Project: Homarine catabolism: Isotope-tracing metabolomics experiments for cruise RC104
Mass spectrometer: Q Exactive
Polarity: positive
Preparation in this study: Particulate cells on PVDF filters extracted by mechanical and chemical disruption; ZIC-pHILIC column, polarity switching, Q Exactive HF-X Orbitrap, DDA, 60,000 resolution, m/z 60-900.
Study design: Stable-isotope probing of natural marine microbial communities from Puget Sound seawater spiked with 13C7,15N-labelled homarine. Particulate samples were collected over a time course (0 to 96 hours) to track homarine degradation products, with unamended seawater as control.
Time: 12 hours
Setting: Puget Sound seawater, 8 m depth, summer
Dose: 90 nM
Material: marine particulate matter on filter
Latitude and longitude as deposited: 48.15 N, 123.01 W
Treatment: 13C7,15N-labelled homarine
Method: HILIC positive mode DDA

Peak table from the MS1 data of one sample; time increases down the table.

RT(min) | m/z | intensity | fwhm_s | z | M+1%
14.43 | 223.0500 | 1.3e4 | 21 | - | -
14.43 | 103.0869 | 9.0e3 | 10 | - | -
14.45 | 210.0582 | 1.2e4 | 43 | - | -
14.45 | 492.3232 | 7.0e3 | 14 | - | -
14.48 | 246.0275 | 3.8e4 | 32 | - | -
14.48 | 400.9115 | 2.2e4 | 46 | - | -
14.50 | 205.9937 | 1.3e4 | 26 | - | -
14.50 | 512.8950 | 1.1e4 | 58 | - | -
14.50 | 293.9410 | 9.0e3 | 14 | - | -
14.50 | 60.0674 | 8.6e3 | 12 | - | -
14.50 | 115.0948 | 8.5e3 | 44 | - | -
14.50 | 112.0952 | 6.7e3 | 38 | - | -
14.53 | 261.9968 | 4.3e4 | 32 | - | -
14.53 | 280.9574 | 1.6e4 | 20 | - | -
14.53 | 482.9018 | 1.3e4 | 16 | - | -
14.54 | 310.9522 | 3.0e4 | 16 | - | -
14.54 | 115.0590 | 2.6e4 | 5 | - | -
14.54 | 235.9503 | 2.5e4 | 23 | - | -
14.54 | 379.9375 | 1.8e4 | 30 | - | -
14.54 | 134.0340 | 1.6e4 | 15 | - | -
14.54 | 115.0601 | 1.4e4 | 27 | - | -
14.54 | 219.0473 | 1.0e4 | 30 | - | -
14.54 | 77.0392 | 1.0e4 | 36 | - | -
14.54 | 150.0266 | 9.5e3 | 130 | - | -
14.54 | 353.9280 | 9.3e3 | 23 | - | -
14.54 | 368.9588 | 8.0e3 | 8 | - | -
14.57 | 448.8986 | 3.1e4 | 19 | - | -
14.57 | 510.8459 | 2.9e4 | 16 | - | -
14.57 | 365.0194 | 2.8e4 | 15 | - | -
14.57 | 179.0096 | 2.6e4 | 15 | - | -
14.57 | 179.9810 | 2.3e4 | 26 | - | -
14.57 | 256.2631 | 1.9e4 | 19 | - | -
14.57 | 711.9885 | 1.6e4 | 11 | - | -
14.57 | 828.8800 | 1.4e4 | 11 | - | -
14.57 | 368.9129 | 1.4e4 | 15 | - | -
14.57 | 135.1015 | 1.2e4 | 164 | - | -
14.57 | 683.8290 | 1.1e4 | 24 | - | -
14.57 | 290.2685 | 9.6e3 | 11 | - | -
14.57 | 113.0712 | 9.5e3 | 113 | - | -
14.57 | 199.1692 | 9.0e3 | 45 | - | -
14.57 | 599.9541 | 9.0e3 | 8 | - | -
14.57 | 823.4906 | 7.9e3 | 7 | - | -
14.57 | 404.9868 | 7.8e3 | 14 | - | -
14.58 | 597.9586 | 3.6e4 | 18 | - | -
14.58 | 161.0589 | 3.5e4 | 16 | - | -
14.58 | 345.9885 | 3.4e4 | 16 | - | -
14.58 | 364.0139 | 3.4e4 | 12 | - | -
14.58 | 339.3447 | 3.0e4 | 73 | - | -
14.58 | 220.0235 | 3.0e4 | 26 | - | -
14.58 | 766.4924 | 2.9e4 | 14 | - | -
14.58 | 713.8859 | 2.7e4 | 14 | - | -
14.58 | 247.0201 | 2.3e4 | 14 | - | -
14.58 | 247.0244 | 2.2e4 | 30 | - | -
14.58 | 584.9113 | 2.2e4 | 15 | - | -
14.58 | 276.0528 | 2.1e4 | 14 | - | -
14.58 | 495.8690 | 2.0e4 | 35 | - | -
14.58 | 91.5428 | 1.8e4 | 10 | - | -
14.58 | 690.9707 | 1.8e4 | 11 | - | -
14.58 | 386.9310 | 1.8e4 | 46 | - | -
14.58 | 700.8551 | 1.7e4 | 29 | - | -
14.58 | 416.0789 | 1.4e4 | 36 | - | -
14.58 | 354.9245 | 1.4e4 | 15 | - | -
14.58 | 699.8068 | 1.2e4 | 15 | - | -
14.58 | 178.9970 | 1.2e4 | 20 | - | -
14.58 | 472.8774 | 1.1e4 | 42 | - | -
14.58 | 203.9941 | 9.8e3 | 35 | - | -
14.58 | 252.0214 | 9.5e3 | 12 | - | -
14.58 | 535.8948 | 9.4e3 | 12 | - | -
14.60 | 60.0581 | 4.4e4 | 29 | - | -
14.60 | 826.8844 | 4.2e4 | 14 | - | -
14.60 | 470.8809 | 3.6e4 | 39 | - | -
14.60 | 249.0181 | 3.3e4 | 14 | - | -
14.60 | 650.5000 | 3.1e4 | 10 | 1 | 53
14.60 | 699.9054 | 2.8e4 | 18 | - | -
14.60 | 712.9520 | 2.7e4 | 16 | - | -
14.60 | 336.0012 | 1.8e4 | 15 | - | -
14.60 | 577.9719 | 1.7e4 | 10 | - | -
14.60 | 814.8999 | 1.7e4 | 15 | - | -
14.60 | 153.9570 | 1.4e4 | 18 | - | -
14.60 | 74.0330 | 1.2e4 | 10 | - | -
14.60 | 133.4254 | 1.2e4 | 11 | - | -
14.60 | 132.6319 | 1.1e4 | 11 | - | -
14.60 | 875.4441 | 1.1e4 | 14 | - | -
14.60 | 450.8954 | 1.0e4 | 7 | - | -
14.60 | 235.9378 | 9.1e3 | 22 | - | -
14.62 | 496.8647 | 3.5e4 | 24 | - | -
14.62 | 482.9646 | 3.2e4 | 18 | - | -
14.62 | 296.9718 | 3.1e4 | 16 | - | -
14.62 | 370.9386 | 2.7e4 | 16 | - | -
14.62 | 295.9754 | 2.4e4 | 18 | - | -
14.62 | 395.9510 | 2.2e4 | 19 | - | -
14.62 | 335.9640 | 2.0e4 | 16 | - | -
14.62 | 231.9944 | 1.9e4 | 12 | - | -
14.62 | 535.5062 | 1.3e4 | 11 | - | -
14.62 | 700.8693 | 1.3e4 | 36 | - | -
14.62 | 295.9877 | 1.3e4 | 15 | - | -
14.62 | 296.9346 | 1.2e4 | 19 | - | -
14.62 | 579.8700 | 1.1e4 | 14 | - | -
14.62 | 485.8953 | 1.0e4 | 10 | - | -
14.62 | 486.8578 | 8.5e3 | 28 | - | -
14.64 | 252.9642 | 4.3e4 | 19 | - | -
14.64 | 765.4941 | 3.8e4 | 12 | - | -
14.64 | 598.8920 | 3.4e4 | 18 | - | -
14.64 | 396.9135 | 3.4e4 | 43 | - | -
14.64 | 469.9181 | 3.4e4 | 19 | - | -
14.64 | 83.0380 | 1.8e4 | 45 | - | -
14.64 | 263.9939 | 1.7e4 | 32 | - | -
14.64 | 409.9313 | 1.6e4 | 14 | - | -
14.64 | 232.9991 | 1.6e4 | 12 | - | -
14.64 | 464.8768 | 1.6e4 | 14 | - | -
14.64 | 767.4906 | 1.3e4 | 7 | - | -
14.64 | 513.8916 | 1.3e4 | 26 | - | -
14.64 | 369.9548 | 1.3e4 | 15 | - | -
14.64 | 81.5211 | 1.2e4 | 39 | - | -
14.64 | 103.5515 | 1.0e4 | 8 | - | -
14.64 | 187.1262 | 9.7e3 | 120 | - | -
14.64 | 374.9313 | 9.5e3 | 17 | - | -
14.64 | 367.0067 | 9.4e3 | 7 | - | -
14.64 | 409.9686 | 8.6e3 | 20 | - | -
14.64 | 198.1277 | 8.1e3 | 21 | - | -
14.64 | 93.0218 | 7.1e3 | 68 | - | -
14.66 | 177.9480 | 3.1e4 | 26 | - | -
14.66 | 95.5459 | 2.9e4 | 27 | - | -
14.66 | 596.9941 | 2.1e4 | 6 | - | -
14.66 | 369.9427 | 1.9e4 | 12 | - | -
14.66 | 585.8746 | 1.6e4 | 37 | - | -
14.66 | 279.9608 | 1.6e4 | 19 | - | -
14.66 | 551.8723 | 1.6e4 | 25 | - | -
14.66 | 609.8618 | 1.4e4 | 35 | - | -
14.66 | 585.8620 | 1.4e4 | 22 | - | -
14.66 | 278.0115 | 1.4e4 | 30 | - | -
14.66 | 111.5410 | 1.4e4 | 22 | - | -
14.66 | 252.0130 | 1.2e4 | 11 | - | -
14.66 | 334.9717 | 1.1e4 | 26 | - | -
14.66 | 367.9081 | 1.1e4 | 10 | - | -
14.66 | 702.8517 | 1.0e4 | 6 | - | -
14.66 | 97.0400 | 8.6e3 | 6 | - | -
14.66 | 370.9019 | 7.9e3 | 10 | - | -
14.68 | 277.1989 | 4.5e4 | 327 | - | -
14.68 | 301.9859 | 3.4e4 | 19 | - | -
14.68 | 511.8948 | 3.2e4 | 28 | - | -
14.68 | 219.9779 | 2.5e4 | 32 | - | -
14.68 | 182.0330 | 2.5e4 | 18 | - | -
14.68 | 205.0010 | 2.2e4 | 33 | - | -
14.68 | 220.1330 | 2.0e4 | 120 | - | -
14.68 | 436.8784 | 1.7e4 | 42 | - | -
14.68 | 625.8394 | 1.5e4 | 33 | - | -
14.68 | 239.0180 | 1.3e4 | 29 | - | -
14.68 | 234.1851 | 1.3e4 | 62 | - | -
14.68 | 827.9456 | 1.1e4 | 17 | - | -
14.68 | 716.8328 | 1.0e4 | 30 | - | -
14.68 | 103.0869 | 9.3e3 | 5 | - | -
14.71 | 301.9882 | 1.7e4 | 21 | - | -
14.71 | 251.9153 | 1.3e4 | 25 | - | -
14.71 | 294.9458 | 1.1e4 | 19 | - | -
14.71 | 222.9674 | 9.7e3 | 14 | - | -
14.71 | 584.8132 | 9.0e3 | 33 | - | -
14.71 | 352.9356 | 8.5e3 | 23 | - | -
14.71 | 371.3264 | 8.3e3 | 7 | - | -
14.71 | 117.0660 | 7.4e3 | 44 | - | -
14.73 | 206.9903 | 1.1e4 | 25 | - | -
14.73 | 186.1851 | 1.1e4 | 39 | - | -
14.73 | 170.0269 | 9.4e3 | 18 | - | -
14.73 | 229.1989 | 7.2e3 | 11 | - | -
14.75 | 195.9586 | 1.8e4 | 22 | - | -
14.75 | 343.2951 | 1.4e4 | 42 | - | -
14.75 | 355.3679 | 9.5e3 | 33 | - | -
14.75 | 141.1385 | 8.8e3 | 27 | - | -
14.77 | 172.1159 | 1.1e4 | 274 | - | -
14.77 | 340.9440 | 1.1e4 | 45 | - | -
14.77 | 160.0227 | 8.2e3 | 42 | - | -
14.80 | 278.9684 | 2.2e4 | 28 | - | -
14.80 | 363.9600 | 2.1e4 | 45 | - | -
14.80 | 461.9274 | 1.7e4 | 33 | - | -
14.80 | 626.8890 | 7.5e3 | 7 | - | -
14.80 | 153.0505 | 7.5e3 | 61 | - | -
14.82 | 74.5312 | 9.5e3 | 73 | - | -
14.82 | 178.1225 | 9.4e3 | 69 | - | -
14.82 | 193.1334 | 7.4e3 | 20 | - | -
14.84 | 385.9347 | 1.5e4 | 46 | - | -
14.84 | 164.1280 | 7.8e3 | 17 | - | -
14.84 | 93.0219 | 6.9e3 | 5 | - | -
14.87 | 91.0295 | 2.8e4 | 38 | - | -
14.87 | 182.0333 | 2.2e4 | 13 | - | -
14.87 | 245.0204 | 1.5e4 | 25 | - | -
14.87 | 145.9342 | 7.8e3 | 15 | - | -
14.87 | 365.9574 | 7.5e3 | 20 | - | -
14.87 | 145.0970 | 7.4e3 | 44 | - | -
14.87 | 512.8421 | 7.3e3 | 19 | - | -
14.89 | 280.6609 | 1.1e4 | 17 | - | -
14.89 | 343.9706 | 8.1e3 | 34 | - | -
14.91 | 161.0960 | 2.0e4 | 365 | - | -
14.91 | 158.9860 | 1.0e4 | 38 | - | -
14.91 | 290.2686 | 9.9e3 | 28 | - | -
14.91 | 116.1071 | 9.4e3 | 47 | - | -
14.91 | 165.1466 | 8.2e3 | 13 | - | -
14.91 | 198.1276 | 7.5e3 | 27 | - | -
14.91 | 492.3232 | 7.4e3 | 19 | - | -
14.93 | 223.0500 | 1.0e4 | 198 | - | -
14.93 | 189.0901 | 7.3e3 | 6 | - | -
